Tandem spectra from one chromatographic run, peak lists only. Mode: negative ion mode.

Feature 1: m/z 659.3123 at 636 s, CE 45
strong (>30%): 152.994 199.133 283.263
medium (5-30%): 78.958 78.962 116.929 139.008 161.907 171.105 211.208 212.206 219.922 241.215 241.220 255.139 255.233 279.231 281.248

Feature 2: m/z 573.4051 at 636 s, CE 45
strong (>30%): 391.296 407.290 407.323 409.305 423.314 425.332 439.312 455.345
medium (5-30%): 333.207 350.235 363.242 375.263 376.268 377.282 392.301 393.311 457.326 463.351

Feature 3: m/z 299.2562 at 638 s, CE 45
strong (>30%): 53.936 96.916 116.881 119.987 127.064 143.055 150.048 152.143 213.054 232.100 267.043
medium (5-30%): 92.879 137.099 144.870 163.810 179.076 229.050 264.767

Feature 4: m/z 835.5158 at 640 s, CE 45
strong (>30%): 241.010 255.231 281.246 283.261
medium (5-30%): 78.959 152.996 223.000 256.234 279.230 282.249 284.265
weak (<5%): 253.215 259.020 280.235 297.035 553.266

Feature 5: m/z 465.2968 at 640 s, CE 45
strong (>30%): 96.961
medium (5-30%): 98.957
weak (<5%): 337.180

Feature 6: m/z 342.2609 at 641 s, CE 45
strong (>30%): 120.051 143.052 160.050 185.008 200.029 227.135 228.116 295.084

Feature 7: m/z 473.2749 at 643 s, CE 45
strong (>30%): 205.159 457.244
medium (5-30%): 189.127 206.162 441.213 458.247 473.274
weak (<5%): 443.228 459.250

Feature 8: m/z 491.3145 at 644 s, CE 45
strong (>30%): 205.159 206.162
medium (5-30%): 152.995 207.167 255.232 474.228
weak (<5%): 267.076 475.213

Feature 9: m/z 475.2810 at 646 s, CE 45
strong (>30%): 205.159 206.162 458.247
medium (5-30%): 189.128 190.131 207.165 442.217 459.250
weak (<5%): 444.231 460.253 475.282

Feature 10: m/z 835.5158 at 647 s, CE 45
strong (>30%): 241.010 255.231 281.246 283.261
medium (5-30%): 78.959 152.995 223.000 253.215 256.234 259.020 279.230 280.234 282.249 284.264
weak (<5%): 242.013 391.219

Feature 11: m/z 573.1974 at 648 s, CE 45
strong (>30%): 205.158 287.071 305.082 368.044 457.244 471.259
medium (5-30%): 203.143 269.061 283.108 306.083 335.010 352.013 353.018 369.046 455.228 458.246 472.263 473.273

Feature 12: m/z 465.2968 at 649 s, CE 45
strong (>30%): 96.960
weak (<5%): 171.044 187.959 239.205 257.151 323.167 337.144 337.181

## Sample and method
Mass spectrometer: Waters SYNAPT G2-S
